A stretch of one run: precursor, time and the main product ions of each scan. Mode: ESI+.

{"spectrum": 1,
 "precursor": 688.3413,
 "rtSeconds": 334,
 "Mz": [110.071,116.070,121.051,157.101,183.148,184.151,209.087,211.143,212.145,213.148,222.064,222.093,229.153,230.164,250.058,251.059,268.070,269.073,279.078,326.206,326.276,327.215,335.149,336.152,338.196,363.143,364.148,365.153,458.218,460.199,461.194,573.273,574.287,576.207,602.017,649.976],
 "relInt": [3,19,3,3,95,12,3,81,24,3,4,3,12,4,11,4,26,3,3,34,3,6,100,31,4,58,13,5,4,24,8,4,6,4,3,3]}

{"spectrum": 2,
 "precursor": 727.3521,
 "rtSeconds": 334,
 "Mz": [68.880,101.070,129.099,173.125,183.148,211.143,212.191,217.123,225.173,229.119,229.155,256.768,289.075,307.084,308.169,308.959,326.203,343.974,361.716,374.161,374.261,375.167,402.002,402.152,403.161,404.155,413.069,437.211,456.662,477.144,499.203,500.223,553.686,555.366,576.235,725.378],
 "relInt": [9,11,9,8,54,55,11,18,8,8,21,10,12,14,10,8,36,9,10,100,11,36,10,55,20,11,8,11,12,10,17,9,8,8,9,8]}

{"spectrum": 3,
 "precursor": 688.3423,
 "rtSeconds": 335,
 "Mz": [86.101,116.070,129.100,152.057,183.149,184.154,197.781,199.102,210.117,211.143,211.195,212.147,229.152,244.994,246.103,250.060,268.072,279.086,280.081,314.172,326.207,327.206,335.148,336.152,336.198,337.159,363.144,364.147,365.148,424.167,440.162,453.180,460.197,461.202,540.007,573.275],
 "relInt": [3,19,4,4,62,10,3,3,3,66,3,9,18,4,3,14,34,5,3,3,21,10,100,17,4,4,62,19,3,3,3,3,12,9,4,5]}

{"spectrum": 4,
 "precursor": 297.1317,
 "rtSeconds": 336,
 "Mz": [70.996,91.048,102.094,103.057,105.071,106.074,107.082,113.067,117.067,122.044,124.002,131.075,133.064,134.068,134.089,140.993,141.996,145.046,145.103,146.053,152.137,160.984,161.128,169.104,181.059,185.093,187.071,205.150,211.115,223.105,225.170,229.073,239.041,255.740,261.138,273.053],
 "relInt": [10,10,12,9,22,11,32,10,13,10,9,10,100,22,12,10,9,14,36,9,9,9,8,11,11,8,9,9,10,9,10,9,10,12,9,9]}

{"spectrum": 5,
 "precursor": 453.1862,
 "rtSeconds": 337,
 "Mz": [84.086,86.099,96.084,102.054,105.035,107.084,110.071,115.964,120.080,129.105,130.105,135.079,159.067,193.063,195.111,219.072,220.084,221.105,244.140,248.074,257.151,266.075,291.166,295.185,296.050,304.149,307.204,312.195,327.229,329.166,331.219,335.143,359.161,370.838,417.216,453.188],
 "relInt": [7,7,8,9,7,7,13,7,9,6,7,13,7,6,6,7,8,7,6,7,6,8,7,6,6,7,6,6,7,7,9,10,6,7,7,100]}

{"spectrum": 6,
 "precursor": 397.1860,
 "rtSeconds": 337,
 "Mz": [86.100,107.049,110.068,115.082,115.957,133.973,141.022,149.055,151.991,158.092,160.040,163.111,164.055,167.057,185.073,195.053,196.052,199.954,212.081,213.065,219.151,219.180,225.131,238.102,247.924,258.159,261.128,262.132,267.122,280.142,281.145,282.155,283.049,287.128,323.182,379.306],
 "relInt": [15,27,12,12,18,17,13,17,13,12,14,27,11,43,37,21,13,11,28,17,12,11,11,12,16,11,13,21,14,100,30,19,11,12,11,12]}

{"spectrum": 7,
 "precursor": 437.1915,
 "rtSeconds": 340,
 "Mz": [99.064,102.984,103.060,107.068,116.069,124.113,129.109,135.083,145.063,171.082,182.045,183.149,223.068,229.153,236.146,238.280,243.086,249.085,258.152,259.089,269.161,280.097,280.167,282.037,301.068,301.151,321.152,330.820,341.410,369.821,371.099,372.060,381.067,399.165,435.204,437.192],
 "relInt": [16,14,19,14,13,13,17,16,14,13,14,14,14,15,14,14,15,17,14,15,15,14,13,14,13,13,17,14,16,17,13,14,14,15,13,100]}

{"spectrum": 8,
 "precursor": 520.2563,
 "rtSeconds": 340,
 "Mz": [94.062,110.071,116.077,129.105,138.093,140.075,147.112,154.071,166.050,169.130,187.082,195.118,207.048,208.081,212.081,213.124,230.115,231.090,239.152,246.065,266.143,280.142,281.146,286.201,308.138,309.137,319.966,321.198,325.168,335.074,354.165,359.246,370.670,404.141,433.118,517.316],
 "relInt": [7,8,10,11,7,6,10,6,7,7,6,6,7,8,10,25,8,12,7,7,6,100,24,7,28,7,7,6,7,7,7,8,7,8,7,7]}

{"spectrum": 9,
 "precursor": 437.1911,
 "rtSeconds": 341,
 "Mz": [84.082,102.058,116.071,123.114,124.057,127.001,130.098,135.085,140.098,143.126,159.086,161.075,165.108,166.129,167.084,178.139,187.222,194.056,195.055,197.085,207.120,208.137,209.091,211.144,239.103,272.121,273.053,281.183,283.074,304.811,308.159,327.096,355.224,371.099,375.338,437.194],
 "relInt": [11,13,12,13,10,11,10,11,11,10,11,10,11,10,15,13,11,12,11,10,14,12,13,11,10,11,11,12,11,15,13,13,10,12,11,100]}

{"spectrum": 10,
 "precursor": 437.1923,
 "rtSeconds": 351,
 "Mz": [84.085,95.087,107.054,108.049,110.974,127.109,129.107,130.087,146.054,159.977,173.129,186.122,199.182,211.127,221.098,225.098,229.082,229.131,241.157,249.093,249.168,252.142,266.166,276.146,277.133,283.076,284.181,291.692,295.206,303.119,315.679,320.657,325.207,394.059,394.189,437.192],
 "relInt": [6,7,5,5,5,5,6,5,6,5,6,6,5,5,6,6,6,5,6,8,6,5,5,5,8,6,6,6,5,10,5,5,6,5,5,100]}

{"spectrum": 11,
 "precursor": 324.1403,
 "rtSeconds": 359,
 "Mz": [79.056,89.062,95.089,105.044,109.099,123.116,130.044,140.045,147.116,154.066,167.060,168.062,179.101,181.086,181.131,185.070,186.072,192.034,194.071,194.993,195.055,210.131,212.077,213.066,214.069,221.073,222.079,224.074,226.102,243.091,262.128,280.144,281.148,284.288,288.078,293.109],
 "relInt": [7,11,7,8,7,12,6,13,7,7,100,13,6,6,6,79,17,6,11,7,26,6,17,40,8,9,7,14,6,7,17,92,16,6,6,9]}

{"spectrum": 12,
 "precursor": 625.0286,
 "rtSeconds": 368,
 "Mz": [289.943,331.953,393.969,413.975,415.972,455.985,475.996,477.989,540.005,541.006,558.014,622.028,623.031],
 "relInt": [2,3,5,3,3,5,3,9,16,5,5,100,41]}

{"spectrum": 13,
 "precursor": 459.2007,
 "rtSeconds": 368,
 "Mz": [85.080,102.054,130.059,132.902,136.056,136.077,137.105,151.093,159.099,164.065,167.060,173.087,184.126,185.074,186.076,195.056,196.085,197.108,198.873,203.123,213.066,215.123,216.094,219.079,220.039,240.140,248.120,258.102,266.129,267.130,268.121,294.117,306.267,315.124,321.145,336.225],
 "relInt": [7,6,7,6,7,8,7,6,7,7,21,6,6,21,10,11,7,7,7,6,27,6,7,6,8,7,10,7,100,25,6,11,6,8,6,7]}

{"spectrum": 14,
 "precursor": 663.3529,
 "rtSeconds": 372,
 "Mz": [109.108,123.083,127.040,186.136,186.163,201.123,206.000,207.108,232.974,244.124,248.134,272.157,294.155,313.391,318.172,319.146,339.067,358.103,364.166,412.104,423.198,431.168,436.720,437.198,452.876,479.122,493.124,509.205,527.159,556.942,609.276,621.649,622.029,629.060,660.273,663.355],
 "relInt": [7,7,6,6,6,7,7,7,6,6,6,6,6,7,6,8,7,7,7,7,6,7,8,8,6,6,6,8,6,6,6,6,13,6,7,100]}

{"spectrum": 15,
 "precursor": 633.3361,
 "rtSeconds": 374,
 "Mz": [115.093,129.104,130.087,155.082,159.103,167.056,169.086,183.148,185.070,211.143,218.074,229.151,233.163,277.323,280.142,281.147,281.213,307.148,308.138,309.137,310.136,319.146,326.212,327.217,331.225,428.156,437.176,491.770,495.059,495.192,498.572,501.217,542.193,558.890,559.332,594.297],
 "relInt": [5,10,6,6,5,5,5,16,5,16,5,8,5,5,100,22,5,5,62,9,5,5,10,5,5,5,8,5,5,6,5,6,5,5,5,5]}

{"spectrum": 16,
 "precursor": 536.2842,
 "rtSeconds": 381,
 "Mz": [110.077,145.097,160.100,167.056,184.086,184.107,185.074,195.058,217.080,219.156,224.086,229.161,235.087,238.096,245.178,255.118,260.990,278.144,280.034,280.144,280.220,281.140,285.105,287.191,308.142,329.197,349.175,372.149,386.222,386.292,429.094,435.952,451.879,511.761,515.947,521.965],
 "relInt": [8,8,7,9,8,7,17,7,7,7,13,8,11,7,7,7,9,7,8,100,8,17,9,7,9,7,7,8,8,10,8,8,8,7,8,7]}

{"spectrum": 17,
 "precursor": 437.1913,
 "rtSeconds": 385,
 "Mz": [86.093,107.085,133.064,135.076,137.072,144.064,153.052,156.027,163.072,182.096,183.149,198.100,201.133,206.085,229.122,236.170,249.159,251.073,256.027,256.998,257.237,259.103,259.224,262.966,263.172,274.098,287.127,295.073,327.250,335.865,363.044,399.214,426.241,427.153,435.139,437.190],
 "relInt": [10,11,10,11,12,10,12,10,9,11,15,10,10,8,10,9,11,9,10,9,9,9,10,8,10,8,8,9,10,12,9,9,12,9,9,100]}

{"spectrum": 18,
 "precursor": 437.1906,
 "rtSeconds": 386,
 "Mz": [92.058,98.977,104.056,112.093,116.035,118.972,129.095,144.086,148.040,154.958,179.035,183.143,198.980,208.108,213.891,214.022,217.112,223.013,239.155,244.172,246.078,251.117,257.154,262.086,280.131,282.163,295.005,310.904,313.173,313.211,349.229,370.812,377.186,377.259,386.136,437.190],
 "relInt": [10,12,10,12,12,11,9,12,15,11,10,10,11,11,11,11,10,10,11,12,12,11,12,10,11,12,12,11,14,10,10,13,10,10,10,100]}

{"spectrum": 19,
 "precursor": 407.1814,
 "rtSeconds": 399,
 "Mz": [84.045,102.096,116.069,120.044,134.071,145.101,153.034,165.106,175.107,176.921,183.063,192.026,196.121,201.023,209.107,215.082,220.116,227.038,248.096,253.081,257.942,280.999,286.100,293.116,296.129,301.206,301.686,313.162,323.225,325.161,328.236,359.109,359.184,359.237,373.961,407.184],
 "relInt": [14,13,20,14,11,10,11,11,13,14,13,15,14,11,10,11,10,12,12,12,10,12,11,11,10,18,11,10,14,10,11,12,10,14,12,100]}

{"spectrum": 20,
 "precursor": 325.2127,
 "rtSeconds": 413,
 "Mz": [105.072,107.087,112.051,119.085,141.008,143.078,144.100,145.027,147.120,152.975,153.125,155.005,156.121,158.099,159.116,178.020,185.093,188.154,195.165,199.078,202.857,205.969,211.141,212.090,231.199,235.115,247.118,253.106,257.157,275.123,276.128,284.201,284.315,285.184,310.302,325.209],
 "relInt": [7,9,8,8,9,8,11,9,8,9,8,8,8,9,7,10,8,8,10,7,8,9,7,8,7,12,9,7,7,8,11,8,7,8,7,100]}

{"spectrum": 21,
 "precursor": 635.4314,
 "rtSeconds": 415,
 "Mz": [84.076,125.033,162.098,171.033,175.109,177.113,186.095,206.848,211.153,227.245,229.141,229.159,231.124,233.153,264.085,265.055,281.143,287.302,293.194,296.115,310.172,316.856,326.201,328.074,341.215,365.139,374.007,394.272,401.014,410.161,441.022,463.107,471.063,481.204,590.295,635.433],
 "relInt": [4,4,3,3,4,4,3,3,3,4,4,4,4,4,4,4,3,3,4,3,3,4,3,3,3,8,3,4,4,3,4,4,4,3,3,100]}

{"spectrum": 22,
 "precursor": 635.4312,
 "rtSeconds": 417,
 "Mz": [154.059,164.930,184.078,195.085,198.789,198.991,209.067,234.137,263.056,266.157,273.188,293.143,335.165,337.100,337.203,343.219,352.144,361.164,363.128,363.321,365.139,365.244,394.197,396.240,397.190,434.774,439.183,441.275,455.893,457.159,509.726,560.381,573.200,608.002,619.436,635.433],
 "relInt": [5,7,9,6,6,5,5,6,5,5,5,6,6,7,6,6,6,5,6,6,25,6,5,5,6,6,5,5,7,6,6,6,6,5,5,100]}

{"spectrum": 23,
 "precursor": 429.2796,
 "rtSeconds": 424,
 "Mz": [122.878,130.071,133.974,140.993,143.078,146.999,172.930,173.008,173.045,173.098,173.124,175.117,193.135,207.085,217.121,235.142,242.248,244.164,246.137,256.071,257.090,295.155,295.226,303.117,304.981,315.075,324.318,327.790,345.218,368.415,371.273,371.374,426.376,427.247,427.298,429.282],
 "relInt": [5,6,6,7,6,6,5,5,8,6,5,6,5,6,6,5,5,5,5,5,5,6,6,5,6,7,8,5,7,5,14,7,6,5,8,100]}

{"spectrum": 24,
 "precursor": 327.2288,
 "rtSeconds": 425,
 "Mz": [84.087,91.058,107.086,123.109,135.110,137.012,144.095,147.080,149.023,150.059,153.051,157.104,175.117,177.135,181.063,193.138,196.107,203.012,203.114,210.880,215.172,219.097,219.173,220.087,229.148,231.093,231.865,239.132,253.092,257.186,258.142,275.142,285.183,309.242,325.213,327.227],
 "relInt": [10,8,9,9,9,7,9,9,9,10,12,9,12,7,9,11,8,8,8,9,9,9,11,8,7,12,8,10,9,8,9,11,8,7,15,100]}

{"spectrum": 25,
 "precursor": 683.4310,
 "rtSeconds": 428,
 "Mz": [111.041,113.059,133.064,137.177,143.123,162.055,199.093,205.076,215.082,215.122,216.089,217.063,217.112,230.116,240.167,242.186,243.111,245.106,266.160,282.080,301.131,314.102,333.882,343.237,345.258,351.219,352.129,391.148,405.166,415.164,445.877,468.719,503.591,508.707,570.016,683.432],
 "relInt": [2,4,3,2,3,3,2,3,3,2,3,2,3,3,3,4,2,3,3,2,6,3,3,2,3,3,3,2,4,3,2,2,3,3,3,100]}

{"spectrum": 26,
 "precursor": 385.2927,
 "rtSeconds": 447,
 "Mz": [89.058,103.022,107.062,123.123,145.104,154.064,157.987,159.111,162.134,172.126,172.962,186.929,194.133,216.960,217.127,219.112,247.242,258.034,259.025,264.150,271.236,284.060,284.167,287.215,301.051,306.142,324.323,326.190,327.229,328.224,338.127,341.182,345.222,373.738,383.445,385.291],
 "relInt": [6,5,4,6,5,4,6,6,6,4,7,5,4,6,6,5,6,4,4,5,5,4,5,5,5,5,7,5,12,4,4,5,8,4,5,100]}

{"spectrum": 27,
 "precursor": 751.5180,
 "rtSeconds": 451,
 "Mz": [87.044,111.045,123.916,129.048,129.105,133.062,133.086,141.104,144.067,147.074,157.093,175.099,202.104,203.097,211.789,216.975,218.142,233.147,237.063,244.144,305.245,315.194,321.234,323.218,327.297,356.188,438.209,468.070,503.083,509.690,548.358,601.198,680.417,694.315,734.401,751.515],
 "relInt": [5,5,4,5,4,4,7,4,4,5,5,4,4,4,4,4,6,4,4,5,6,4,6,4,4,5,5,5,4,5,4,5,5,4,4,100]}

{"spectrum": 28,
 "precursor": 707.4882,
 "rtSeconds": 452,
 "Mz": [89.058,116.065,131.066,133.092,134.095,137.042,143.104,149.125,181.014,182.055,216.036,220.904,283.270,294.203,317.274,319.153,327.230,339.060,343.212,344.227,346.238,379.865,380.079,458.227,467.283,480.746,530.094,563.512,564.492,588.989,597.330,622.035,639.132,643.985,659.498,707.490],
 "relInt": [4,4,4,5,4,3,4,3,4,4,4,4,3,4,4,3,5,4,3,4,4,4,4,4,4,4,4,4,5,3,4,4,3,3,4,100]}

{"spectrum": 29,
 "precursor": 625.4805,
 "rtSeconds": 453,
 "Mz": [287.950,289.942,292.924,327.228,331.952,351.959,393.971,413.975,415.973,455.982,475.992,477.988,478.989,540.005,541.007,558.015,559.018,622.029,623.032],
 "relInt": [2,2,2,11,4,2,5,4,4,3,4,7,2,20,11,7,3,100,55]}

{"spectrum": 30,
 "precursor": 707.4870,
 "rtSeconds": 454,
 "Mz": [97.096,126.049,134.094,135.104,148.001,149.137,178.129,214.010,219.070,227.101,249.121,251.083,257.106,261.012,262.824,288.277,294.277,321.226,322.264,327.009,327.226,343.230,348.309,366.267,393.293,399.213,401.291,411.164,440.321,507.260,546.943,563.509,564.498,565.519,565.568,707.486],
 "relInt": [3,4,4,4,4,5,3,4,3,4,4,4,3,4,3,3,3,4,4,4,8,4,4,5,3,4,4,4,4,4,5,5,4,4,3,100]}

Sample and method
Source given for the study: environmental samples
Mass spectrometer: maXis
Preparation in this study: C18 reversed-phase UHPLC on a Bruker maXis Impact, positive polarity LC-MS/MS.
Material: bacterial isolate
Setting: cave
Title: Cave Bacteria Metabolic Profiling
Keywords: Cave Bacteria
